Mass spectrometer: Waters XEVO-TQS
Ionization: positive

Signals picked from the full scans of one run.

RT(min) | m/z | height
6.77 | 415.350 | 1.3e8
6.77 | 435.451 | 1.3e8
6.77 | 436.333 | 1.3e8
6.77 | 436.396 | 1.3e8
6.77 | 454.291 | 1.3e8
6.77 | 454.354 | 1.3e8
6.80 | 319.381 | 1.3e8
6.80 | 319.255 | 1.3e8
6.80 | 320.515 | 1.3e8
6.80 | 320.578 | 1.3e8
6.80 | 318.877 | 1.3e8
6.80 | 318.940 | 1.3e8
6.80 | 319.003 | 1.3e8
6.80 | 319.066 | 1.3e8
6.80 | 319.129 | 1.3e8
6.80 | 319.192 | 1.3e8
6.80 | 318.814 | 1.3e8
6.80 | 318.561 | 1.3e8
6.80 | 318.624 | 1.3e8
6.80 | 318.688 | 1.3e8
6.80 | 318.751 | 1.3e8
6.80 | 280.625 | 1.3e8
6.80 | 281.444 | 1.3e8
6.80 | 263.547 | 1.3e8
6.80 | 263.610 | 1.3e8
6.80 | 263.673 | 1.3e8
6.80 | 263.736 | 1.3e8
6.80 | 264.303 | 1.3e8
6.80 | 264.366 | 1.3e8
6.80 | 113.550 | 1.3e8
6.84 | 245.839 | 1.3e8
6.84 | 245.902 | 1.3e8
6.84 | 245.965 | 1.3e8
6.84 | 246.028 | 1.3e8
6.84 | 246.091 | 1.3e8
6.84 | 246.154 | 1.3e8
6.84 | 245.713 | 1.3e8
6.84 | 245.776 | 1.3e8
6.84 | 246.217 | 1.3e8
6.84 | 246.280 | 1.3e8
6.84 | 281.381 | 1.3e8
6.87 | 301.106 | 1.3e8
6.87 | 301.169 | 1.3e8
6.87 | 301.232 | 1.3e8
6.87 | 301.043 | 1.3e8
6.87 | 300.980 | 1.3e8
6.87 | 300.791 | 1.3e8
6.87 | 300.854 | 1.3e8
6.87 | 300.917 | 1.3e8
6.87 | 319.318 | 1.3e8
6.87 | 318.498 | 1.3e8
6.87 | 280.562 | 1.3e8
6.87 | 376.787 | 1.3e8
6.90 | 301.295 | 1.3e8
6.90 | 300.539 | 1.3e8
6.90 | 300.602 | 1.3e8
6.90 | 300.665 | 1.3e8
6.90 | 300.728 | 1.3e8
6.90 | 245.524 | 1.3e8
6.90 | 245.587 | 1.3e8
6.90 | 245.650 | 1.3e8
6.90 | 246.343 | 1.3e8
6.90 | 280.499 | 1.3e8
6.90 | 263.484 | 1.3e8
6.90 | 264.430 | 1.3e8
6.90 | 377.291 | 1.3e8
6.90 | 377.228 | 1.3e8
6.90 | 377.165 | 1.3e8
6.90 | 377.102 | 1.3e8
6.90 | 376.976 | 1.3e8
6.90 | 376.913 | 1.3e8
6.90 | 376.850 | 1.3e8
6.90 | 376.724 | 1.3e8
6.90 | 377.039 | 1.3e8
6.90 | 376.661 | 1.3e8
6.90 | 376.598 | 1.3e8
6.90 | 376.535 | 1.3e8
6.94 | 301.358 | 1.3e8
6.94 | 300.476 | 1.3e8
6.94 | 246.406 | 1.3e8
6.94 | 263.043 | 1.3e8
6.97 | 318.435 | 1.3e8
6.97 | 262.791 | 1.3e8
6.97 | 262.854 | 1.3e8
6.97 | 263.232 | 1.3e8
6.97 | 262.917 | 1.3e8
6.97 | 262.980 | 1.3e8
6.97 | 263.106 | 1.3e8
6.97 | 263.169 | 1.3e8
6.97 | 377.354 | 1.3e8
7.00 | 244.893 | 1.3e8
7.00 | 244.830 | 1.3e8
7.00 | 244.956 | 1.3e8
7.00 | 245.209 | 1.3e8
7.00 | 245.146 | 1.3e8
7.00 | 246.469 | 1.3e8
7.00 | 245.019 | 1.3e8
7.00 | 245.082 | 1.3e8
7.00 | 264.493 | 1.3e8
7.00 | 377.480 | 1.3e8
7.00 | 377.417 | 1.3e8
7.00 | 413.082 | 1.3e8
7.04 | 246.532 | 1.3e8
7.04 | 246.595 | 1.3e8
7.04 | 264.556 | 1.3e8
7.07 | 174.182 | 1.3e8
7.07 | 174.056 | 1.3e8
7.07 | 173.993 | 1.3e8
7.07 | 173.930 | 1.3e8
7.07 | 173.867 | 1.3e8
7.07 | 245.461 | 1.3e8
7.07 | 246.910 | 1.3e8
7.07 | 246.973 | 1.3e8
7.07 | 247.036 | 1.3e8
7.07 | 246.847 | 1.3e8
7.07 | 247.162 | 1.3e8
7.07 | 247.225 | 1.3e8
7.07 | 247.288 | 1.3e8
7.07 | 247.099 | 1.3e8
7.07 | 246.658 | 1.3e8
7.07 | 246.721 | 1.3e8
7.07 | 246.784 | 1.3e8
7.07 | 265.186 | 1.3e8
7.07 | 265.249 | 1.3e8
7.07 | 265.312 | 1.3e8
7.07 | 265.375 | 1.3e8
7.07 | 227.689 | 1.3e8
7.10 | 376.472 | 1.3e8
7.10 | 393.170 | 1.3e8
7.10 | 393.044 | 1.3e8
7.10 | 392.981 | 1.3e8
7.10 | 392.855 | 1.3e8
7.10 | 392.729 | 1.3e8
7.10 | 393.233 | 1.3e8
7.10 | 393.296 | 1.3e8
7.17 | 132.585 | 1.3e8
7.17 | 132.522 | 1.3e8
7.17 | 132.459 | 1.3e8
7.17 | 133.089 | 1.3e8
7.17 | 133.152 | 1.3e8
7.17 | 133.215 | 1.3e8
7.17 | 133.278 | 1.3e8
7.17 | 133.026 | 1.3e8
7.17 | 132.963 | 1.3e8
7.17 | 132.837 | 1.3e8
7.17 | 132.900 | 1.3e8
7.20 | 89.725 | 1.3e8
7.20 | 89.788 | 1.3e8
7.20 | 89.851 | 1.3e8
7.20 | 89.914 | 1.3e8
7.20 | 89.977 | 1.3e8
7.20 | 90.040 | 1.3e8
7.20 | 90.103 | 1.3e8
7.20 | 90.166 | 1.3e8
7.20 | 90.229 | 1.3e8
7.20 | 133.341 | 1.3e8
7.30 | 245.839 | 1.3e8
7.30 | 245.902 | 1.3e8
7.30 | 245.965 | 1.3e8
7.30 | 246.028 | 1.3e8
7.30 | 246.091 | 1.3e8
7.30 | 246.154 | 1.3e8
7.30 | 245.776 | 1.3e8
7.30 | 245.713 | 1.3e8
7.30 | 246.217 | 1.3e8
7.30 | 280.499 | 1.3e8
7.30 | 281.444 | 1.3e8
7.30 | 281.507 | 1.3e8
7.30 | 281.570 | 1.3e8
7.30 | 263.547 | 1.3e8
7.30 | 263.925 | 1.3e8
7.30 | 263.610 | 1.3e8
7.30 | 264.303 | 1.3e8
7.30 | 264.366 | 1.3e8
7.34 | 319.255 | 1.3e8
7.34 | 318.877 | 1.3e8
7.34 | 318.940 | 1.3e8
7.34 | 319.066 | 1.3e8
7.34 | 319.129 | 1.3e8
7.34 | 319.192 | 1.3e8
7.34 | 318.561 | 1.3e8
7.34 | 318.624 | 1.3e8
7.34 | 318.688 | 1.3e8
7.34 | 318.751 | 1.3e8
7.34 | 318.814 | 1.3e8
7.34 | 282.138 | 1.3e8
7.34 | 245.587 | 1.3e8
7.34 | 245.650 | 1.3e8
7.34 | 246.280 | 1.3e8
7.34 | 282.012 | 1.3e8
7.34 | 281.634 | 1.3e8
7.34 | 282.075 | 1.3e8
7.34 | 412.956 | 1.3e8
7.34 | 413.145 | 1.3e8
7.34 | 319.003 | 1.3e8
7.37 | 319.318 | 1.3e8
7.37 | 318.498 | 1.3e8
7.37 | 413.019 | 1.3e8
7.37 | 412.893 | 1.3e8
7.37 | 412.830 | 1.3e8
7.37 | 412.767 | 1.3e8
7.37 | 412.704 | 1.3e8
7.37 | 412.641 | 1.3e8
7.37 | 412.578 | 1.3e8
7.37 | 413.082 | 1.3e8
7.37 | 413.208 | 1.3e8
7.37 | 413.271 | 1.3e8
7.37 | 413.334 | 1.3e8
7.37 | 413.397 | 1.3e8
7.37 | 360.151 | 1.3e8
7.37 | 360.088 | 1.3e8
7.37 | 360.025 | 1.3e8
7.37 | 359.962 | 1.3e8
7.37 | 359.899 | 1.3e8
7.37 | 359.836 | 1.3e8
7.37 | 360.529 | 1.3e8
7.37 | 360.466 | 1.3e8
7.37 | 360.403 | 1.3e8
7.37 | 360.340 | 1.3e8
7.37 | 360.277 | 1.3e8
7.37 | 360.214 | 1.3e8
7.40 | 319.381 | 1.3e8
7.40 | 412.515 | 1.3e8
7.40 | 359.773 | 1.3e8
7.40 | 360.655 | 1.3e8
7.40 | 360.592 | 1.3e8
7.44 | 379.244 | 1.3e8
7.44 | 379.181 | 1.3e8
7.44 | 379.118 | 1.3e8
7.44 | 379.055 | 1.3e8
7.44 | 378.992 | 1.3e8
7.44 | 378.929 | 1.3e8
7.44 | 378.866 | 1.3e8
7.44 | 378.803 | 1.3e8
7.44 | 378.740 | 1.3e8
7.44 | 378.677 | 1.3e8
7.44 | 378.551 | 1.3e8
7.44 | 378.614 | 1.3e8
7.44 | 379.307 | 1.3e8
7.44 | 379.370 | 1.3e8
7.44 | 413.460 | 1.3e8
7.44 | 333.244 | 1.3e8
7.44 | 333.181 | 1.3e8
7.44 | 333.118 | 1.3e8
7.44 | 333.055 | 1.3e8
7.44 | 332.992 | 1.3e8
7.44 | 332.929 | 1.3e8
7.44 | 332.866 | 1.3e8
7.44 | 332.803 | 1.3e8
7.44 | 333.307 | 1.3e8
7.44 | 333.496 | 1.3e8
7.44 | 333.433 | 1.3e8
7.44 | 333.370 | 1.3e8
7.44 | 359.710 | 1.3e8
7.44 | 360.718 | 1.3e8
7.44 | 360.844 | 1.3e8
7.44 | 360.781 | 1.3e8
7.47 | 304.131 | 1.3e8
7.47 | 304.194 | 1.3e8
7.47 | 304.257 | 1.3e8
7.47 | 304.320 | 1.3e8
7.47 | 303.942 | 1.3e8
7.47 | 304.005 | 1.3e8
7.47 | 246.847 | 1.3e8
7.47 | 246.910 | 1.3e8
7.47 | 246.973 | 1.3e8
7.47 | 247.036 | 1.3e8
7.47 | 247.099 | 1.3e8
7.47 | 247.162 | 1.3e8
7.47 | 247.225 | 1.3e8
7.47 | 247.288 | 1.3e8
7.47 | 246.784 | 1.3e8
7.47 | 246.532 | 1.3e8
7.47 | 246.595 | 1.3e8
7.47 | 246.658 | 1.3e8
7.47 | 246.721 | 1.3e8
7.47 | 394.304 | 1.3e8
7.47 | 394.241 | 1.3e8
7.47 | 394.178 | 1.3e8
7.47 | 394.115 | 1.3e8
7.47 | 394.052 | 1.3e8
7.47 | 393.989 | 1.3e8
7.47 | 393.674 | 1.3e8
7.47 | 393.737 | 1.3e8
7.47 | 393.800 | 1.3e8
7.47 | 393.863 | 1.3e8
7.47 | 393.926 | 1.3e8
7.47 | 361.159 | 1.3e8
7.47 | 361.222 | 1.3e8
7.47 | 361.285 | 1.3e8
7.47 | 360.970 | 1.3e8
7.50 | 264.366 | 1.3e8
7.50 | 412.452 | 1.3e8
7.50 | 412.389 | 1.3e8
7.50 | 412.326 | 1.3e8
7.50 | 412.263 | 1.3e8
7.50 | 412.200 | 1.3e8
7.50 | 412.137 | 1.3e8
7.50 | 412.074 | 1.3e8
7.50 | 412.011 | 1.3e8
7.50 | 411.948 | 1.3e8
7.50 | 411.885 | 1.3e8
7.50 | 411.821 | 1.3e8
7.50 | 411.759 | 1.3e8
7.50 | 411.696 | 1.3e8
7.50 | 411.632 | 1.3e8
7.54 | 259.199 | 1.3e8
7.54 | 259.262 | 1.3e8
7.54 | 259.136 | 1.3e8
7.54 | 259.073 | 1.3e8
7.54 | 258.695 | 1.3e8
7.54 | 258.758 | 1.3e8
7.54 | 258.821 | 1.3e8
7.54 | 258.884 | 1.3e8
7.54 | 258.947 | 1.3e8
7.54 | 259.010 | 1.3e8
7.54 | 264.430 | 1.3e8
7.54 | 411.506 | 1.3e8
7.54 | 411.569 | 1.3e8
7.57 | 319.318 | 1.3e8
7.57 | 318.498 | 1.3e8
7.57 | 318.561 | 1.3e8
7.57 | 318.751 | 1.3e8
7.57 | 259.577 | 1.3e8
7.57 | 259.955 | 1.3e8
7.57 | 260.144 | 1.3e8
7.57 | 260.207 | 1.3e8
7.57 | 260.270 | 1.3e8
7.57 | 259.892 | 1.3e8
7.57 | 449.502 | 1.3e8
7.57 | 449.691 | 1.3e8
7.57 | 449.754 | 1.3e8
7.57 | 449.817 | 1.3e8
7.57 | 449.565 | 1.3e8
7.57 | 449.628 | 1.3e8
7.57 | 409.301 | 1.3e8
7.57 | 409.238 | 1.3e8
7.57 | 409.175 | 1.3e8
7.57 | 409.112 | 1.3e8
7.57 | 409.049 | 1.3e8
7.57 | 408.986 | 1.3e8
7.57 | 408.923 | 1.3e8
7.57 | 408.860 | 1.3e8
7.57 | 408.797 | 1.3e8
7.57 | 408.734 | 1.3e8
7.57 | 450.951 | 1.3e8
7.57 | 451.014 | 1.3e8
7.57 | 451.203 | 1.3e8
7.57 | 132.459 | 1.3e8
7.57 | 450.006 | 1.3e8
7.57 | 449.943 | 1.3e8
7.57 | 449.880 | 1.3e8
7.57 | 131.514 | 1.3e8
7.57 | 450.069 | 1.3e8
7.57 | 450.447 | 1.3e8
7.57 | 450.384 | 1.3e8
7.57 | 450.321 | 1.3e8
7.57 | 450.258 | 1.3e8
7.57 | 450.195 | 1.3e8
7.57 | 450.132 | 1.3e8
7.60 | 259.640 | 1.3e8
7.60 | 259.703 | 1.3e8
7.60 | 259.766 | 1.3e8
7.60 | 259.829 | 1.3e8
7.60 | 260.018 | 1.3e8
7.60 | 260.081 | 1.3e8
7.60 | 260.333 | 1.3e8
7.60 | 263.484 | 1.3e8
7.60 | 264.493 | 1.3e8
7.60 | 409.427 | 1.3e8
7.60 | 409.364 | 1.3e8
7.60 | 408.671 | 1.3e8
7.60 | 360.592 | 1.3e8
7.64 | 359.773 | 1.3e8
7.67 | 260.396 | 1.3e8
7.67 | 264.556 | 1.3e8
7.67 | 264.619 | 1.3e8
7.70 | 265.249 | 1.3e8
7.70 | 265.186 | 1.3e8
7.70 | 264.808 | 1.3e8
7.70 | 264.871 | 1.3e8
7.70 | 264.934 | 1.3e8
7.70 | 264.997 | 1.3e8
7.70 | 265.060 | 1.3e8
7.74 | 319.129 | 1.3e8
7.74 | 319.192 | 1.3e8
7.77 | 318.877 | 1.3e8
7.77 | 265.123 | 1.3e8
7.77 | 264.682 | 1.3e8
7.77 | 450.321 | 1.3e8
7.80 | 319.255 | 1.3e8
7.80 | 318.751 | 1.3e8
7.80 | 318.814 | 1.3e8
7.84 | 449.628 | 1.3e8
7.84 | 408.734 | 1.3e8
7.84 | 408.671 | 1.3e8
7.84 | 408.608 | 1.3e8
7.84 | 360.592 | 1.3e8
7.90 | 318.940 | 1.3e8
7.90 | 319.003 | 1.3e8
